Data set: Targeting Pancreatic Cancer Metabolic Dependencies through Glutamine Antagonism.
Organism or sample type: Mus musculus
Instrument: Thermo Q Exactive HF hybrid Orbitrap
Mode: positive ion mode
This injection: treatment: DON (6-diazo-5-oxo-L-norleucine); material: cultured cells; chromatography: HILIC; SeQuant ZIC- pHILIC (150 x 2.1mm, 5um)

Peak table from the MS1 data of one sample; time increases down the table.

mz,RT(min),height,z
395.0243,14.05,1.1e6,1
176.0375,14.09,3.5e5,1
213.0979,14.11,3.4e6,-
283.0183,14.20,8.5e5,1
127.0390,14.20,7.3e5,1
98.9846,14.20,5.0e5,-
225.0155,14.20,4.6e5,1
207.0053,14.20,2.7e5,1
277.1026,14.26,2.4e6,1
427.0942,14.26,8.7e5,1
431.1010,14.26,3.4e5,1
242.6416,14.31,7.8e5,2
263.0869,14.48,6.3e5,1
142.9480,14.50,3.5e5,-
104.0882,14.66,3.1e5,-
104.1263,14.68,3.2e5,-
104.1266,14.70,3.3e5,-
104.0882,14.73,4.9e5,-
104.0887,14.75,3.9e5,-
104.1263,14.77,5.8e5,-
104.0880,14.79,6.3e5,-
104.0891,14.81,3.2e5,-
104.1073,14.86,1.5e8,1
105.1105,14.86,9.8e6,1
613.1578,14.86,4.6e6,1
307.0825,14.86,3.3e6,-
234.0766,14.86,1.6e6,-
635.1389,14.86,5.9e5,1
307.5838,14.86,5.1e5,-
213.0980,14.90,3.1e6,-
105.1043,14.92,4.2e5,-
277.1023,14.94,4.4e5,1
104.1268,14.96,5.9e5,1
104.0888,14.96,3.2e5,-
556.1361,14.99,8.1e5,1
278.5717,15.01,6.8e5,2
104.1264,15.03,4.8e5,-
245.0763,15.08,4.8e5,1
263.0868,15.10,8.1e5,1
249.0713,15.14,8.4e5,-
271.0529,15.14,2.7e5,-
188.1153,15.16,4.1e6,2
375.2228,15.16,8.7e5,1
213.0980,15.34,2.8e6,-
176.9614,15.40,5.1e5,-
213.0979,15.47,2.9e6,-
142.9385,15.49,5.1e5,-
90.0919,16.17,4.0e5,1
203.1501,16.28,2.8e6,1
142.9480,16.28,4.2e5,-
233.9146,16.30,3.6e5,-
213.0979,16.50,1.8e6,-
104.0710,16.50,3.0e5,-
235.9126,16.61,3.0e5,-
179.1282,16.70,3.0e5,2
213.0979,16.77,2.1e6,-
405.0082,16.81,3.5e5,1
189.1595,17.10,5.8e5,1
86.0970,17.52,4.1e7,1
116.0708,17.85,2.6e6,1
133.0971,17.85,2.4e6,-
115.0868,17.87,6.1e5,1
213.0980,18.02,1.4e6,-
246.1808,18.20,1.9e6,1
123.0554,18.25,2.9e5,-
161.1283,18.27,4.7e5,1
213.0980,18.29,1.6e6,-
213.0979,18.63,1.5e6,-
137.0709,18.70,3.7e5,1
234.0767,18.83,3.7e6,1
213.0980,18.83,1.6e6,-
250.0506,18.83,1.1e6,-
213.0980,19.20,2.1e6,-
147.1126,19.29,7.5e6,1
130.0862,19.29,4.8e6,1
169.0946,19.29,6.0e5,-
358.1995,19.29,5.2e5,1
191.0765,19.29,2.8e5,-
137.1033,19.31,3.5e6,-
84.0813,19.31,1.8e6,1
90.0951,19.31,1.6e6,-
155.1268,19.33,5.9e6,-
213.0979,19.33,2.2e6,-
366.2136,19.33,3.6e5,1
177.1088,19.37,4.3e5,-
176.1160,20.22,2.8e5,1
175.1187,20.26,2.7e7,1
184.1301,20.26,4.9e5,-
167.1035,20.31,2.7e5,-
185.1270,20.33,3.8e7,1
184.1239,20.33,1.6e6,-
396.2136,20.33,3.2e5,-
138.1052,20.33,2.8e5,-
213.0980,20.39,2.0e6,-
213.0979,21.62,1.6e6,-
213.0979,22.26,1.7e6,-
213.0979,22.35,1.6e6,-
213.0979,22.48,1.7e6,-
213.0980,22.66,1.7e6,-
250.0506,22.98,1.2e6,-
213.0979,23.34,1.7e6,-
213.0979,23.68,1.7e6,-
157.1698,23.71,2.6e5,-
164.9299,23.82,2.8e5,-
213.0979,23.93,1.6e6,-
213.0980,24.11,1.5e6,-
166.9748,24.59,1.3e6,-
128.9799,24.65,8.7e5,-
234.0767,24.67,4.4e6,1
252.0247,24.67,4.1e5,-
296.0505,24.67,3.3e5,-
121.8847,24.67,2.7e5,-
128.9266,24.71,8.7e5,-
128.9790,24.71,5.9e5,-
121.9077,24.71,2.7e5,-
78.0183,24.71,2.7e5,-
212.0325,24.74,3.1e6,1
380.8985,24.74,5.2e5,-
212.9355,24.74,3.8e5,-
121.8860,24.74,3.3e5,-
252.9277,24.77,1.4e6,-
698.7651,24.77,5.2e5,1
698.7911,24.77,4.9e5,1
526.8812,24.77,4.3e5,1
121.8866,24.77,3.4e5,-
720.7729,24.77,3.3e5,-
78.0188,24.77,3.2e5,-
499.8265,24.77,3.1e5,-
121.9089,24.77,2.8e5,-
435.8536,24.77,2.7e5,-
128.9535,24.80,2.4e8,1
234.9173,24.80,5.7e7,1
274.9096,24.80,5.2e7,1
340.8813,24.80,2.7e7,1
380.8736,24.80,1.7e7,1
446.8451,24.80,1.0e7,1
208.9382,24.80,6.4e6,1
486.8376,24.80,5.8e6,1
318.8993,24.80,5.6e6,1
314.9019,24.80,4.9e6,1
402.8813,24.80,4.0e6,1
424.8631,24.80,3.8e6,1
552.8088,24.80,3.7e6,1
420.8655,24.80,1.8e6,1
296.9174,24.80,1.8e6,1
486.8628,24.80,1.8e6,1
592.8011,24.80,1.6e6,1
354.8942,24.80,1.5e6,1
658.7722,24.80,1.3e6,1
570.8452,24.80,1.3e6,1
530.8267,24.80,1.2e6,1
592.8267,24.80,9.8e5,1
654.8266,24.80,9.0e5,1
464.8812,24.80,8.8e5,1
614.8085,24.80,8.5e5,1
358.8914,24.80,7.4e5,-
548.8633,24.80,7.1e5,1
632.8451,24.80,6.7e5,1
676.8092,24.80,6.5e5,1
716.8270,24.80,4.5e5,-
738.8091,24.80,3.9e5,-
466.8409,24.80,3.8e5,-
541.8173,24.80,3.8e5,-
822.7913,24.80,3.3e5,-
413.8587,24.80,3.0e5,-
800.8095,24.80,2.8e5,1
782.7725,24.80,2.7e5,-
581.8365,24.80,2.7e5,-
906.7738,24.80,2.7e5,-
168.9457,24.83,2.2e7,1
508.8450,24.83,1.4e6,1
128.9272,24.83,9.9e5,-
128.9805,24.83,9.6e5,-
636.7903,24.83,7.4e5,-
764.7360,24.83,5.4e5,1
121.8883,24.83,4.2e5,-
121.9103,24.83,3.3e5,-
605.7901,24.83,3.2e5,-
77.9971,24.83,3.2e5,-
121.8663,24.83,2.9e5,-
128.9006,24.86,2.6e5,-
130.9576,24.89,1.5e6,-
121.8897,24.89,3.3e5,-
128.9800,24.92,1.1e6,-
256.0583,24.92,3.2e5,-
129.0065,24.95,2.7e5,-
128.9278,24.99,6.2e5,-
128.9792,25.03,6.0e5,-
128.9274,25.10,4.7e5,-
144.9275,25.72,1.7e6,1
160.9013,25.84,1.9e6,1
252.0481,25.96,3.8e5,-
94.9301,26.03,1.7e6,-
250.0507,26.05,5.5e6,1
176.8752,26.05,3.3e6,1
243.9804,26.05,9.5e5,1
198.9227,26.05,4.7e5,-
213.0981,26.32,1.4e6,-
144.9275,26.51,1.4e6,1
213.0979,27.02,1.7e6,-
213.0979,27.56,1.8e6,-
213.0979,27.84,1.8e6,-
213.0979,28.32,1.9e6,-
213.0979,28.48,1.9e6,-
213.0979,29.40,2.1e6,-
213.0979,29.60,1.9e6,-
